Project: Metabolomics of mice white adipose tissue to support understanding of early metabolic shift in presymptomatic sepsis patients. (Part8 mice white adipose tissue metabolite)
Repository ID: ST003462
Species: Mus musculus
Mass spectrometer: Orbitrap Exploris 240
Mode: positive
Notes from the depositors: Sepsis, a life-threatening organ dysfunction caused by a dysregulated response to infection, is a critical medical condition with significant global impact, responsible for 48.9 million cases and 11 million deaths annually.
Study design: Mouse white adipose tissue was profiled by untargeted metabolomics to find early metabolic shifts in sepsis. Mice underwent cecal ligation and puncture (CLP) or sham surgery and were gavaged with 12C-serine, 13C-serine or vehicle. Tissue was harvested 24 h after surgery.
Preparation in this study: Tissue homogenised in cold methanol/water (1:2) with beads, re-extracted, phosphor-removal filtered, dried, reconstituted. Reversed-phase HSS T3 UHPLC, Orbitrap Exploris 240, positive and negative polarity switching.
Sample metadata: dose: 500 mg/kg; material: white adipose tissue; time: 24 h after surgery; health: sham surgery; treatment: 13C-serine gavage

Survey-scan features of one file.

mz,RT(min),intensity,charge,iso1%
281.099,5.92,1.4e6,1,11
86.096,5.92,1.4e6,-,-
595.302,5.92,1.3e6,2,58
660.209,5.92,3.7e5,3,91
792.249,5.92,3.3e5,-,-
389.204,5.92,3.1e5,-,-
269.159,5.92,3.0e5,-,-
407.265,5.92,3.0e5,-,-
660.376,5.92,3.0e5,-,-
331.198,5.92,2.7e5,-,-
322.714,5.92,2.2e5,-,-
320.124,5.92,2.1e5,-,-
663.353,5.92,2.0e5,3,95
651.407,5.92,1.9e5,-,-
338.201,5.92,1.7e5,-,-
792.651,5.92,1.6e5,-,-
537.305,5.92,1.6e5,-,-
422.240,5.93,1.2e6,2,50
253.128,5.93,7.5e5,-,-
308.197,5.93,4.7e5,-,-
437.251,5.93,3.8e5,-,-
531.272,5.93,3.7e5,1,42
304.187,5.93,3.0e5,-,-
402.235,5.93,2.0e5,-,-
792.449,5.93,1.8e5,-,-
345.145,5.94,7.3e5,-,-
279.198,5.94,5.2e5,-,-
242.666,5.94,5.0e5,-,-
293.191,5.94,4.0e5,-,-
258.170,5.94,3.4e5,-,-
536.247,5.94,3.2e5,-,-
85.065,5.94,2.8e5,-,-
159.102,5.94,2.8e5,-,-
469.223,5.94,2.8e5,-,-
487.782,5.94,2.7e5,-,-
604.071,5.94,2.2e5,-,-
360.213,5.94,2.1e5,-,-
300.191,5.94,1.9e5,-,-
665.385,5.94,1.6e5,3,94
313.122,5.95,1.6e6,1,15
344.211,5.95,1.3e6,2,26
376.187,5.95,6.4e5,1,25
253.152,5.95,6.0e5,-,-
278.117,5.95,4.0e5,-,-
755.413,5.95,3.3e5,-,-
566.811,5.95,2.8e5,-,-
494.765,5.95,2.1e5,2,59
605.341,5.95,2.1e5,-,-
95.060,5.95,2.1e5,-,-
561.283,5.95,1.7e5,-,-
414.235,5.96,1.0e6,1,21
199.144,5.96,7.0e5,-,-
310.174,5.96,6.5e5,-,-
663.143,5.96,4.6e5,-,-
581.310,5.96,4.0e5,2,67
388.219,5.96,3.9e5,-,-
526.362,5.96,3.7e5,-,-
717.626,5.96,3.2e5,2,120
662.892,5.96,2.9e5,2,116
734.373,5.96,2.6e5,-,-
373.281,5.96,2.4e5,-,-
354.687,5.96,2.1e5,-,-
361.198,5.97,1.1e6,-,-
735.056,5.97,7.7e5,3,107
400.233,5.97,5.4e5,3,78
551.795,5.97,5.0e5,2,37
717.876,5.97,4.8e5,2,45
338.698,5.97,4.3e5,-,-
537.267,5.97,4.1e5,-,-
367.689,5.97,4.0e5,-,-
551.544,5.97,4.0e5,2,91
372.242,5.97,3.3e5,-,-
344.228,5.97,2.9e5,-,-
548.767,5.97,2.1e5,2,76
201.110,5.97,2.0e5,-,-
458.753,5.97,2.0e5,2,50
609.323,5.97,1.8e5,-,-
471.256,5.97,1.8e5,-,-
853.401,5.97,1.7e5,-,-
485.249,5.97,1.5e5,-,-
436.782,5.98,7.4e5,-,-
336.203,5.98,6.9e5,-,-
283.126,5.98,6.4e5,-,-
473.573,5.98,4.9e5,3,100
831.421,5.98,3.5e5,1,42
610.321,5.98,3.3e5,2,84
444.293,5.98,2.8e5,-,-
197.128,5.98,2.6e5,-,-
165.112,5.98,2.3e5,-,-
580.620,5.99,1.2e6,3,85
503.830,5.99,9.6e5,2,61
643.360,5.99,7.8e5,2,57
451.248,5.99,6.6e5,2,55
766.456,5.99,4.5e5,-,-
648.832,5.99,4.1e5,-,-
658.341,5.99,3.9e5,3,102
332.218,5.99,3.9e5,-,-
429.243,5.99,3.9e5,3,62
870.427,5.99,3.8e5,-,-
766.600,5.99,3.3e5,-,-
508.590,5.99,3.2e5,-,-
730.860,5.99,3.1e5,2,82
488.265,5.99,3.1e5,-,-
766.742,5.99,2.8e5,-,-
766.312,5.99,2.5e5,-,-
766.885,5.99,2.4e5,-,-
670.775,5.99,2.3e5,-,-
670.650,5.99,2.2e5,2,95
572.338,5.99,1.9e5,-,-
233.150,6.00,1.6e6,-,-
225.121,6.00,1.1e6,-,-
462.238,6.00,1.1e6,-,-
133.086,6.00,1.0e6,-,-
269.096,6.00,9.3e5,-,-
251.106,6.00,7.3e5,-,-
261.131,6.00,6.8e5,-,-
89.060,6.00,6.4e5,-,-
498.587,6.00,5.3e5,-,-
670.899,6.00,5.1e5,-,-
417.246,6.00,4.4e5,-,-
387.224,6.00,4.2e5,-,-
499.252,6.00,3.9e5,-,-
748.374,6.00,3.2e5,-,-
507.268,6.00,3.0e5,-,-
494.793,6.00,3.0e5,-,-
747.378,6.00,2.8e5,-,-
691.376,6.00,2.4e5,-,-
576.020,6.00,2.2e5,-,-
671.024,6.00,2.0e5,-,-
362.759,6.00,1.7e5,-,-
692.681,6.00,1.5e5,-,-
87.100,6.00,1.5e5,-,-
267.134,6.02,1.4e6,-,-
685.616,6.02,1.0e6,2,49
685.866,6.02,9.8e5,-,-
274.212,6.02,7.2e5,-,-
476.624,6.02,7.1e5,3,81
685.365,6.02,6.3e5,-,-
228.650,6.02,5.7e5,-,-
349.539,6.02,5.3e5,-,-
714.433,6.02,5.1e5,2,103
219.134,6.02,4.2e5,-,-
578.862,6.02,4.2e5,-,-
602.998,6.02,3.7e5,-,-
386.578,6.02,3.5e5,-,-
359.229,6.02,3.4e5,-,-
620.321,6.02,3.3e5,-,-
306.148,6.02,2.9e5,-,-
689.222,6.02,2.9e5,-,-
201.123,6.02,2.6e5,-,-
340.708,6.02,2.5e5,-,-
763.384,6.02,2.3e5,-,-
774.378,6.02,2.3e5,2,87
913.819,6.02,2.0e5,-,-
517.946,6.03,6.0e5,3,95
689.053,6.03,5.0e5,3,73
213.160,6.03,4.9e5,-,-
645.831,6.03,4.4e5,-,-
351.243,6.03,3.8e5,3,53
304.187,6.03,3.8e5,-,-
178.134,6.03,3.7e5,-,-
715.879,6.03,3.2e5,-,-
436.709,6.03,2.9e5,-,-
526.863,6.03,2.2e5,-,-
395.193,6.03,2.0e5,-,-
401.287,6.03,1.9e5,-,-
490.270,6.04,1.0e6,2,65
648.689,6.04,9.4e5,3,102
324.189,6.04,5.9e5,-,-
345.213,6.04,4.8e5,-,-
373.245,6.04,4.4e5,-,-
434.249,6.04,4.3e5,-,-
575.817,6.04,4.2e5,2,73
709.855,6.04,4.1e5,2,55
296.158,6.04,3.0e5,-,-
601.332,6.04,3.0e5,-,-
460.625,6.04,2.2e5,-,-
553.298,6.05,5.8e5,2,75
104.053,6.05,5.1e5,-,-
461.759,6.05,4.6e5,2,43
640.371,6.05,3.9e5,3,143
313.186,6.05,3.3e5,-,-
449.261,6.05,2.6e5,-,-
148.060,6.05,2.5e5,-,-
400.201,6.05,2.4e5,-,-
770.904,6.06,1.1e6,2,149
581.293,6.06,7.0e5,3,90
292.133,6.06,6.5e5,-,-
257.093,6.06,6.0e5,-,-
361.209,6.06,3.7e5,-,-
456.767,6.06,3.5e5,-,-
388.232,6.06,3.3e5,-,-
581.844,6.06,2.9e5,-,-
681.890,6.06,2.2e5,-,-
732.101,6.06,2.1e5,-,-
218.084,6.06,2.1e5,-,-
560.298,6.06,1.8e5,-,-
375.187,6.06,1.8e5,-,-
453.258,6.07,1.6e6,2,53
822.735,6.07,1.1e6,3,116
